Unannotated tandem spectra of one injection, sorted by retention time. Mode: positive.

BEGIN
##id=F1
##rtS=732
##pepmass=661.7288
m/z, INTENSITY
227.0037, 59
363.0140, 86
363.2280, 46
388.0223, 49
437.3273, 100
489.4642, 47
549.4631, 85
550.4760, 63
658.6741, 50
659.5441, 59
END

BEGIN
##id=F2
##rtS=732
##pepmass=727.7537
m/z, INTENSITY
121.0124, 48
184.9317, 63
317.9977, 46
371.1398, 46
377.2794, 49
525.3976, 57
657.5248, 100
685.5831, 94
686.6051, 56
725.5918, 63
END

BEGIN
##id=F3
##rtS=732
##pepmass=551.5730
m/z, INTENSITY
121.1262, 27
175.9854, 25
442.3904, 27
464.6593, 29
465.3611, 26
474.2068, 26
481.3787, 100
481.4577, 28
482.3815, 29
548.7110, 38
END

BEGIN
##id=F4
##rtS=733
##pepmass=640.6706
m/z, INTENSITY
151.1177, 68
151.1740, 72
283.1216, 69
283.3312, 100
295.1085, 73
310.9474, 65
357.0614, 73
369.9868, 68
412.2764, 73
447.0188, 66
END

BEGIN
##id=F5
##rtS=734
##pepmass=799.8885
m/z, INTENSITY
136.1074, 52
226.9496, 79
227.9492, 44
430.9179, 100
444.7303, 38
498.9078, 61
566.8954, 38
634.8722, 54
676.4453, 37
755.7404, 41
END

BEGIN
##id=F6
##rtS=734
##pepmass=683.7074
m/z, INTENSITY
158.9639, 73
169.0859, 59
226.9501, 68
243.9460, 58
309.2047, 62
366.9110, 57
431.0993, 64
447.8938, 74
613.3376, 100
681.3515, 57
END

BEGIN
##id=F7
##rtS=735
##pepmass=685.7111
m/z, INTENSITY
149.0419, 12
226.9498, 11
283.2588, 10
430.0994, 9
431.0987, 12
467.3433, 12
615.3351, 12
683.4335, 100
683.6138, 9
684.2032, 13
END

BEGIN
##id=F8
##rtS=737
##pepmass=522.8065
m/z, INTENSITY
227.1311, 45
232.9764, 40
240.2695, 39
270.3175, 100
388.0051, 48
403.2484, 44
456.3379, 44
464.5176, 71
520.5898, 96
521.2534, 60
END

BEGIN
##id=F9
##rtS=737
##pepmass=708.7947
m/z, INTENSITY
383.1442, 18
439.2048, 25
495.2675, 100
496.2732, 40
551.3282, 70
552.3380, 26
607.4000, 31
608.3928, 14
663.4588, 75
664.4537, 45
END

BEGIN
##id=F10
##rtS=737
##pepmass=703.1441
m/z, INTENSITY
158.9653, 56
226.9502, 79
294.9390, 19
362.9281, 21
430.9147, 100
439.1982, 26
495.2682, 73
566.8885, 22
663.4625, 26
701.4237, 26
END

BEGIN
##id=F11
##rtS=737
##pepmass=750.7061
m/z, INTENSITY
226.9501, 8
664.4269, 7
685.4384, 20
686.4401, 18
709.3849, 100
710.3922, 35
711.3848, 47
712.3810, 31
746.8593, 9
748.5635, 8
END

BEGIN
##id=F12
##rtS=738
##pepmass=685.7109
m/z, INTENSITY
226.9516, 15
355.0644, 10
429.0859, 14
455.3069, 7
665.4560, 9
683.4321, 100
683.9638, 9
END

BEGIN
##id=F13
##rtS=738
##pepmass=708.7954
m/z, INTENSITY
439.2028, 27
440.2079, 8
495.2659, 100
496.2697, 30
551.3247, 52
552.3286, 20
607.3879, 24
663.4509, 86
664.4518, 35
665.4557, 13
END

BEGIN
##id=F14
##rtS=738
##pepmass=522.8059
m/z, INTENSITY
226.9737, 68
227.0637, 64
282.3036, 79
333.2163, 67
455.3163, 100
504.5484, 67
519.3796, 72
520.3342, 70
520.5753, 85
521.3042, 85
END

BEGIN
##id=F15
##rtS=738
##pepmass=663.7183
m/z, INTENSITY
430.9139, 34
439.2046, 90
440.2001, 37
495.2657, 100
496.2687, 53
551.3411, 31
552.3424, 31
607.3947, 30
660.4915, 32
661.4633, 82
END

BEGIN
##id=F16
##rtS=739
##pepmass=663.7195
m/z, INTENSITY
226.9550, 17
383.1424, 26
439.1967, 46
440.2133, 20
495.2654, 100
496.2704, 26
497.2659, 17
552.3358, 18
607.3878, 17
661.4570, 22
END

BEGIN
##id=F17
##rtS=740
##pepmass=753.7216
m/z, INTENSITY
94.0638, 15
226.9557, 15
685.4329, 82
686.4355, 43
687.4387, 11
709.3791, 100
710.3801, 85
711.3774, 75
712.3784, 35
713.3867, 17
END

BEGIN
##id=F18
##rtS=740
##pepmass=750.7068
m/z, INTENSITY
419.2474, 6
495.2691, 5
685.4329, 38
686.4443, 17
687.4471, 5
709.3795, 100
710.3815, 51
711.3789, 68
712.3838, 21
713.3877, 6
END

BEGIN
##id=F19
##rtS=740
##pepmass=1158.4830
m/z, INTENSITY
226.9512, 20
362.9390, 8
430.9121, 7
494.5643, 100
495.5696, 31
496.5789, 9
498.3944, 5
498.8937, 11
744.7745, 5
906.8192, 5
END

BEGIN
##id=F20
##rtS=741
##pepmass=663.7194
m/z, INTENSITY
363.0250, 24
383.2356, 33
439.3152, 73
440.3187, 28
495.3953, 100
496.3939, 34
551.4693, 23
607.5481, 39
608.5472, 17
661.6308, 47
END

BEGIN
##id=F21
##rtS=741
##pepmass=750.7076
m/z, INTENSITY
227.0078, 7
663.6296, 6
685.6083, 54
686.6135, 16
687.6119, 7
693.5286, 9
709.5607, 100
710.5681, 42
711.5629, 56
712.5610, 30
END

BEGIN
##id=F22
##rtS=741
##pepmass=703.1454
m/z, INTENSITY
159.0024, 23
227.0087, 22
363.0180, 15
431.0247, 37
439.3161, 22
495.3928, 99
551.4633, 57
607.5447, 13
663.6227, 100
701.5864, 24
END

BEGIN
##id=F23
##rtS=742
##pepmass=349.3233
m/z, INTENSITY
111.1438, 44
235.1452, 57
283.0226, 49
330.2112, 49
338.2617, 56
347.2097, 56
347.2583, 100
END

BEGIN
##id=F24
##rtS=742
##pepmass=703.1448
m/z, INTENSITY
159.0059, 15
227.0101, 37
363.0173, 14
431.0247, 42
439.3135, 32
495.3942, 100
551.4684, 53
607.5474, 24
663.6235, 78
701.5909, 37
END

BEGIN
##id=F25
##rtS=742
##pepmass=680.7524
m/z, INTENSITY
227.0062, 10
439.3171, 25
495.3939, 100
496.3976, 27
551.4732, 35
552.4771, 24
607.5455, 14
663.6247, 94
664.6300, 68
665.6362, 10
END

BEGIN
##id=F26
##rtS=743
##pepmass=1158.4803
m/z, INTENSITY
227.0071, 17
294.8810, 5
431.0159, 8
494.6928, 100
495.6940, 51
496.6982, 12
497.7172, 9
499.0333, 9
708.7109, 4
873.0047, 4
END

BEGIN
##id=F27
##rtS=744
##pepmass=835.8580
m/z, INTENSITY
158.9641, 18
173.0791, 100
174.0820, 13
175.1250, 12
226.9510, 46
362.9301, 16
430.9117, 13
498.9178, 9
566.8911, 24
702.8720, 17
END

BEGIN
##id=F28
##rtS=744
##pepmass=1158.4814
m/z, INTENSITY
226.9569, 13
311.9234, 4
362.9298, 6
430.9111, 6
494.5684, 100
495.5687, 49
496.5773, 23
680.4387, 5
736.8507, 5
925.7350, 6
END

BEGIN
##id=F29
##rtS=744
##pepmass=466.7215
m/z, INTENSITY
158.9616, 37
226.9506, 100
265.9656, 43
265.9956, 34
281.1529, 34
427.2719, 37
463.3013, 44
463.7668, 55
464.3025, 66
464.5128, 39
END

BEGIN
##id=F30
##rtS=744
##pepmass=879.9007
m/z, INTENSITY
90.0504, 5
217.1041, 100
218.1121, 11
226.9521, 15
265.9636, 11
287.1664, 4
336.9329, 7
447.9100, 5
566.8831, 5
605.9024, 5
END

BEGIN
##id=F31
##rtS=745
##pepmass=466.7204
m/z, INTENSITY
158.9639, 31
214.2598, 40
226.9541, 72
265.9631, 100
401.2871, 31
435.2518, 32
463.2711, 38
463.7811, 65
464.2326, 31
464.2998, 59
END

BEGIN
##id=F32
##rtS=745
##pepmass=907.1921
m/z, INTENSITY
158.9662, 14
226.9513, 100
245.1013, 24
362.9252, 33
430.9132, 18
566.8950, 16
634.8743, 25
702.8699, 19
770.8680, 16
903.5640, 16
END

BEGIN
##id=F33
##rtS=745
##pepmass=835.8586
m/z, INTENSITY
158.9603, 26
173.0780, 69
226.9515, 100
294.9458, 15
362.9309, 28
430.9215, 19
566.8916, 18
702.8592, 26
771.4701, 13
832.6111, 14
END

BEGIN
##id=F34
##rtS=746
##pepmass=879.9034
m/z, INTENSITY
129.9863, 16
217.1046, 100
218.1097, 10
226.9509, 46
265.9571, 8
430.9141, 8
447.8878, 10
494.5531, 8
566.8932, 9
605.8922, 13
END

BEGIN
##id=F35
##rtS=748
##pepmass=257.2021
m/z, INTENSITY
120.9897, 73
139.1125, 79
171.0085, 83
172.1291, 83
207.0973, 73
214.0814, 73
237.0532, 85
239.1470, 92
240.0277, 100
255.1915, 79
END

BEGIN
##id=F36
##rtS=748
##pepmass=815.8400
m/z, INTENSITY
134.0979, 14
150.1279, 100
158.9643, 13
226.9507, 40
498.9008, 20
543.9798, 11
686.4435, 12
758.8889, 11
813.5566, 11
813.6980, 12
END

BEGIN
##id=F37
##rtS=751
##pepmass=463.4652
m/z, INTENSITY
158.9630, 36
226.9492, 100
227.9556, 19
242.2862, 19
326.0720, 20
355.1173, 20
363.9374, 19
419.3295, 20
430.9114, 32
461.1714, 21
END

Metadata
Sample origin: Cyanobacteria
Acquired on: maXis
Preparation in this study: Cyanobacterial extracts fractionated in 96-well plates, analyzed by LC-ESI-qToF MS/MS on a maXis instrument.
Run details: method: LC-ESI-qToF MS/MS, maXis
Project: Cyanobacteria
Repository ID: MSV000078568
